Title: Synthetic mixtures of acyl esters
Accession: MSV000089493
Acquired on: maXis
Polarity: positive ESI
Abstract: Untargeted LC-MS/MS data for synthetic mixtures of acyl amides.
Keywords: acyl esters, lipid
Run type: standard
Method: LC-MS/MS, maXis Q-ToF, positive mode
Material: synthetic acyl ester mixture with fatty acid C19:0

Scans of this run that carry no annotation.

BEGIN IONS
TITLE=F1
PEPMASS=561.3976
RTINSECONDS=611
267.1599 4
305.1342 4
311.1443 4
559.3286 4
559.3814 15
559.4263 10
561.3983 100
END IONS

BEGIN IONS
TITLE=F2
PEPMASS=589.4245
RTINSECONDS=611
197.0768 7
245.2267 5
251.1263 6
253.1447 5
293.1343 7
329.1538 6
587.3203 5
589.4276 100
END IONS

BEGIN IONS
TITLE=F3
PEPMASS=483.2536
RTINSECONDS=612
195.1008 65
235.0923 47
237.1063 72
295.1523 100
349.1834 41
481.2368 49
481.2735 58
END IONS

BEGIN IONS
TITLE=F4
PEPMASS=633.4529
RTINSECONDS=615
181.0841 5
295.1475 5
329.1577 11
631.3665 5
631.5058 6
633.4567 100
END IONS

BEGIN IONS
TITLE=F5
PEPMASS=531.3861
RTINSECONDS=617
209.0783 3
237.1107 3
256.1462 3
529.2782 2
529.3843 4
529.4594 2
531.3860 100
END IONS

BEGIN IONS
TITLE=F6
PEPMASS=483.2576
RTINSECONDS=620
164.0778 72
165.0549 56
181.0831 73
193.0821 80
197.0786 100
207.0999 56
209.0761 65
223.0953 99
235.1314 97
239.0913 52
255.1246 82
283.1161 52
291.1546 83
481.2776 58
END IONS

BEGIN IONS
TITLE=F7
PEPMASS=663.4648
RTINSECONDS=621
181.0815 7
237.1012 4
329.2437 10
661.4380 7
663.4662 100
END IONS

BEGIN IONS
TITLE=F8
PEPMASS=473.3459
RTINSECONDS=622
209.0795 5
211.0948 3
471.3318 7
473.3450 100
END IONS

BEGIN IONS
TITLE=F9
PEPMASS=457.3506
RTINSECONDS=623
209.0816 6
239.0859 5
291.1566 4
455.3326 3
457.3492 100
END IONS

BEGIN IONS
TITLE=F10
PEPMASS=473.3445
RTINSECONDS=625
193.0876 4
471.3268 10
473.3467 100
END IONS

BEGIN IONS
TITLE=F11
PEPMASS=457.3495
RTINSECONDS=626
181.0771 4
457.3501 100
END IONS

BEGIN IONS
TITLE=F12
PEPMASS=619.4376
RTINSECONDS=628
415.9734 4
540.0040 8
617.3386 4
617.4275 3
619.4359 100
END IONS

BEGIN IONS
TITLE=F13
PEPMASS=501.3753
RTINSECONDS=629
193.0842 4
221.1112 5
271.1141 4
501.3745 100
END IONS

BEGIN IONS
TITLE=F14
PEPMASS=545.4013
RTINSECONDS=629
195.0979 4
543.3895 5
545.4013 100
END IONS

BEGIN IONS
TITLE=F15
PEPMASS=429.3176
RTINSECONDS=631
261.1302 5
427.2980 6
429.3193 100
END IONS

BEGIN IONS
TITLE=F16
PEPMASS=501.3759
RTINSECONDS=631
195.1000 5
223.0904 5
237.1084 7
254.1125 4
459.0687 5
501.3731 100
END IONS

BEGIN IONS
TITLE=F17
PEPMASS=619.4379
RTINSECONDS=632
193.0822 3
205.1162 3
477.9868 4
540.0074 4
558.0177 3
617.3746 3
617.4347 3
619.4401 100
END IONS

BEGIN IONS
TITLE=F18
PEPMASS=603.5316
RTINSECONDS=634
153.0509 10
307.1507 9
311.1473 10
329.1552 13
543.4373 8
601.3140 8
601.4241 10
603.5320 100
END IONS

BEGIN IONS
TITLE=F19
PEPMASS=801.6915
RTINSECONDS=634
181.0860 3
195.0965 7
197.0791 3
267.1181 3
387.1971 4
517.4387 5
561.4888 4
801.6936 100
END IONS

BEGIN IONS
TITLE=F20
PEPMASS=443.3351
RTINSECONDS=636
237.1103 2
239.0896 2
255.1188 2
283.1187 3
441.3212 3
443.3346 100
END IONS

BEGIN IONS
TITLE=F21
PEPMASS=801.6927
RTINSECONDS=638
517.4188 8
801.6950 100
END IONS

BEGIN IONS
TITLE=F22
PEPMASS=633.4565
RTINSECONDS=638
197.0796 5
329.1525 6
633.4543 100
END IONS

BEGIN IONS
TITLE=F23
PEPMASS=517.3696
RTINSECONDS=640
237.1106 3
255.1218 5
515.3589 6
517.3702 100
END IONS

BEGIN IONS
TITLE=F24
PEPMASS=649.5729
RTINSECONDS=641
255.1145 2
337.1595 2
646.4395 2
647.4482 5
649.5738 100
END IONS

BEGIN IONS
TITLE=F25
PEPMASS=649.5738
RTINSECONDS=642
197.0751 2
263.1284 2
267.1267 2
306.1543 2
307.1512 2
647.4382 6
649.5734 100
END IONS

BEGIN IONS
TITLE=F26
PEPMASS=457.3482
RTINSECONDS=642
181.0460 5
295.1490 4
457.3506 100
END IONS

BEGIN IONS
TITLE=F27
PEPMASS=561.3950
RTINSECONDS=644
195.0999 4
237.1102 4
321.2097 3
499.3717 3
559.3745 7
561.3958 100
END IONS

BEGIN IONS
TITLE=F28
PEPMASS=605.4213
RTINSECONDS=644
237.1073 7
245.2263 11
263.2350 15
328.3206 9
603.4030 11
605.4231 100
END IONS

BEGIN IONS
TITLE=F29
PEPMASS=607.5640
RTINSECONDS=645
147.1185 8
149.1320 6
237.1106 7
245.2241 10
263.2358 10
264.2390 5
293.1726 5
323.1488 5
328.3172 6
329.3263 6
605.3372 6
605.4236 100
END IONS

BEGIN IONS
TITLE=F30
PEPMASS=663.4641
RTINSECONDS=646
275.1610 5
307.1509 6
407.2008 5
663.4626 100
END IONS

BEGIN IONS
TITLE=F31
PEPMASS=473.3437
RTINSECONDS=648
181.0795 3
197.0760 4
471.3352 6
473.3431 100
END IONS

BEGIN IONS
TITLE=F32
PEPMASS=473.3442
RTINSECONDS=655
197.0767 5
253.1028 4
471.3268 10
473.3430 100
END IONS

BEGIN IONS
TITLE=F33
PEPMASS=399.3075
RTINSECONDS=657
193.0837 7
207.0998 4
209.0781 4
267.1252 5
269.1403 4
396.3533 4
397.1846 3
399.3064 100
END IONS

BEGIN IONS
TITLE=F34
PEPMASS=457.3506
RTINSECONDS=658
181.0871 5
197.0857 4
237.1106 5
251.0909 4
251.1310 4
267.1162 3
455.2649 4
457.3502 100
END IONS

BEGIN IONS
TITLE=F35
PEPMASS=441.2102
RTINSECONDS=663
164.0804 44
177.0880 50
181.0825 74
184.8868 45
193.0798 44
195.0965 69
235.1313 52
236.1360 37
237.1166 53
251.1232 65
253.1377 59
293.1398 37
295.1544 38
309.1647 47
311.1501 38
325.1658 38
438.2402 87
439.2283 100
END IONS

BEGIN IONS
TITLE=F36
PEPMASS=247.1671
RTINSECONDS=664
148.0865 100
149.0881 6
165.1139 36
167.9926 42
189.1157 5
214.0679 9
END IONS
